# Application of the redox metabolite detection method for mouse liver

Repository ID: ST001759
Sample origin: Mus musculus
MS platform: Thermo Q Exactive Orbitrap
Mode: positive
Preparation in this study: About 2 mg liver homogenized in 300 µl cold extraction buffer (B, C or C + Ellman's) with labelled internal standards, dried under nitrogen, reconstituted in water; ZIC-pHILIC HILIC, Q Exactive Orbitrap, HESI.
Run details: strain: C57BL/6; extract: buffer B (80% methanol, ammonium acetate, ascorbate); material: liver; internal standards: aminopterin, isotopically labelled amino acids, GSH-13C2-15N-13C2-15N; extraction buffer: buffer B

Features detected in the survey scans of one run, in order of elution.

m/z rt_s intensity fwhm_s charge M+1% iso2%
164.067 239 5.1e4 158 - - -
369.351 239 4.5e4 78 - - -
493.350 239 2.6e4 11 - - -
931.852 240 1.3e5 110 - - -
794.722 240 7.4e4 149 - - -
274.975 242 1.5e5 17 - - -
212.103 242 1.4e5 26 - - -
189.123 242 9.0e4 38 - - -
824.769 242 8.9e4 140 - - -
849.772 242 6.6e4 125 - - -
380.337 242 6.0e4 241 - - -
169.134 242 5.6e4 51 - - -
400.968 242 4.5e4 12 - - -
226.098 242 3.3e4 20 - - -
173.154 242 3.2e4 32 - - -
143.107 242 3.1e4 14 - - -
332.006 242 3.1e4 20 - - -
84.285 242 3.0e4 26 - - -
835.756 242 2.9e4 24 - - -
158.118 242 2.2e4 11 - - -
148.982 243 1.6e5 21 - - -
173.119 243 4.4e4 130 - - -
305.171 243 3.3e4 39 - - -
253.180 243 3.0e4 6 - - -
290.949 243 3.0e4 8 - - -
326.378 245 3.7e4 41 - - -
153.066 245 2.9e4 14 - - -
836.769 246 8.1e4 160 - - -
269.101 246 5.0e4 21 - - -
172.141 246 3.6e4 63 - - -
261.121 246 2.8e4 20 - - -
713.647 246 2.8e4 9 - - -
251.077 248 1.8e5 20 - - -
137.046 248 1.5e5 21 - - -
134.027 248 6.0e4 18 - - -
280.105 248 2.6e4 14 - - -
296.135 249 5.0e4 18 - - -
788.672 249 3.5e4 36 - - -
199.108 249 3.0e4 12 - - -
663.453 249 2.5e4 8 - - -
141.051 249 2.4e4 20 - - -
245.113 251 7.0e4 21 - - -
193.159 251 3.4e4 45 - - -
277.237 251 2.7e4 18 - - -
217.107 251 2.6e4 18 - - -
136.076 251 2.1e4 15 - - -
279.180 252 2.5e4 14 - - -
221.121 254 1.0e5 23 - - -
417.040 254 8.3e4 276 - - -
260.160 254 5.2e4 39 - - -
290.196 254 3.9e4 18 - - -
496.421 254 2.9e4 56 - - -
252.108 255 5.1e4 17 - - -
202.108 255 4.2e4 24 - - -
685.616 257 3.7e4 84 - - -
162.998 257 3.3e4 14 - - -
145.986 257 3.2e4 18 - - -
180.160 257 2.9e4 29 - - -
229.086 257 2.7e4 29 - - -
161.056 258 8.0e4 18 - - -
493.350 258 3.7e4 29 - - -
169.122 258 3.5e4 152 - - -
317.149 258 3.1e4 24 - - -
244.933 258 3.0e4 30 - - -
872.768 258 2.9e4 12 - - -
267.008 260 1.0e5 24 - - -
157.097 260 9.3e4 20 - - -
242.100 260 8.1e4 21 - - -
400.254 260 6.0e4 188 - - -
159.157 260 3.8e4 66 - - -
892.830 260 3.6e4 9 - - -
425.364 260 3.5e4 42 - - -
334.338 260 3.5e4 86 - - -
319.284 260 3.5e4 69 - - -
160.133 260 3.4e4 14 - - -
346.310 260 2.6e4 15 - - -
926.812 260 2.2e4 15 - - -
415.042 261 1.2e5 313 - - -
215.103 261 8.8e4 44 - - -
435.300 261 7.4e4 181 - - -
289.273 261 4.7e4 152 - - -
214.253 261 4.7e4 151 - - -
358.201 261 4.4e4 182 - - -
274.165 261 4.1e4 21 - - -
611.184 261 4.1e4 136 - - -
155.154 261 3.9e4 179 - - -
616.478 261 3.3e4 38 - - -
806.722 261 3.3e4 30 - - -
629.554 261 3.2e4 15 - - -
626.534 261 2.8e4 12 - - -
285.200 261 2.8e4 12 - - -
75.093 261 2.5e4 30 - - -
426.210 261 2.4e4 18 - - -
906.844 263 7.8e4 154 - - -
654.566 263 4.0e4 68 - - -
417.377 263 3.5e4 48 - - -
273.254 263 3.1e4 54 - - -
752.514 263 3.1e4 42 - - -
439.382 263 3.0e4 20 - - -
685.202 263 2.7e4 26 - - -
612.181 263 2.6e4 32 - - -
123.080 263 2.6e4 23 - - -
866.812 263 2.4e4 17 - - -
271.092 264 1.1e5 23 - - -
177.091 264 3.1e4 11 - - -
250.188 264 2.8e4 27 - - -
535.265 264 2.1e4 12 - - -
242.284 266 3.9e4 157 - - -
118.069 267 3.0e4 48 - - -
293.074 269 4.4e4 11 - - -
128.071 269 3.2e4 41 - - -
196.126 269 2.7e4 20 - - -
436.304 269 2.6e4 12 - - -
203.103 270 8.6e4 20 - - -
476.322 270 4.7e4 91 - - -
306.300 270 4.1e4 181 - - -
880.826 270 3.7e4 74 - - -
370.432 270 3.4e4 75 - - -
782.721 270 3.0e4 24 - - -
234.149 270 2.3e4 18 - - -
234.918 272 3.6e4 26 - - -
483.408 272 3.5e4 26 - - -
510.311 272 3.4e4 116 - - -
158.173 272 3.3e4 21 - - -
191.066 272 3.3e4 12 - - -
158.190 272 3.3e4 30 - - -
174.112 272 2.7e4 15 - - -
297.180 273 4.6e4 26 - - -
218.085 273 3.7e4 17 - - -
416.214 273 3.6e4 54 - - -
332.999 273 2.5e4 23 - - -
215.139 273 2.2e4 9 - - -
171.076 275 1.0e5 21 - - -
757.555 275 2.2e4 11 - - -
211.996 276 4.5e4 17 - - -
239.064 276 3.6e4 18 - - -
439.382 276 3.4e4 12 - - -
210.134 276 3.3e4 18 - - -
344.207 276 3.1e4 24 - - -
199.071 278 1.0e5 23 - - -
427.139 278 5.1e4 23 - - -
369.351 278 3.0e4 18 - - -
206.048 279 8.0e4 21 - - -
192.087 279 6.4e4 20 - - -
166.073 279 5.6e4 23 - - -
167.045 279 3.5e4 15 - - -
138.055 279 3.3e4 51 - - -
143.040 279 2.9e4 14 - - -
612.182 279 2.8e4 12 - - -
376.060 279 2.4e4 17 - - -
230.175 279 2.3e4 12 - - -
766.690 281 3.3e4 18 - - -
766.532 281 2.7e4 15 - - -
188.038 282 6.2e4 21 - - -
438.092 282 4.3e4 27 - - -
139.075 282 2.6e4 12 - - -
334.338 284 3.2e4 57 - - -
432.387 284 2.8e4 23 - - -
136.048 285 3.5e4 15 - - -
250.043 285 3.4e4 20 - - -
238.180 285 2.9e4 9 - - -
280.162 285 2.9e4 11 - - -
371.315 287 1.0e5 394 - - -
218.130 287 3.9e4 9 - - -
166.081 288 3.1e4 8 - - -
229.199 288 2.8e4 21 - - -
229.086 288 2.5e4 27 - - -
236.113 288 2.4e4 30 - - -
220.178 288 2.3e4 17 - - -
210.050 290 1.1e5 23 - - -
629.553 290 2.7e4 14 - - -
85.028 290 2.4e4 9 - - -
121.966 290 2.1e4 11 - - -
175.110 291 6.7e4 20 - - -
242.066 291 5.8e4 23 - - -
413.124 291 5.7e4 20 - - -
255.145 291 3.6e4 32 - - -
206.067 291 3.6e4 65 - - -
138.091 291 2.9e4 63 - - -
220.077 291 2.5e4 15 - - -
91.054 291 2.5e4 11 - - -
658.509 291 2.4e4 14 - - -
118.065 293 6.1e4 26 - - -
454.120 293 5.4e4 11 - - -
305.014 293 3.7e4 15 - - -
758.220 293 3.6e4 109 - - -
789.617 293 3.1e4 11 - - -
356.222 293 2.9e4 53 - - -
127.075 293 2.4e4 15 - - -
241.154 294 7.4e4 35 - - -
103.054 294 6.5e4 21 - - -
128.101 294 4.4e4 21 - - -
131.049 294 4.3e4 14 - - -
225.196 294 3.7e4 72 - - -
190.086 294 3.6e4 17 - - -
768.705 294 3.2e4 21 - - -
289.040 296 1.8e5 23 - - -
149.060 296 8.1e4 24 - - -
150.076 296 7.5e4 26 - - -
311.022 296 7.4e4 23 - - -
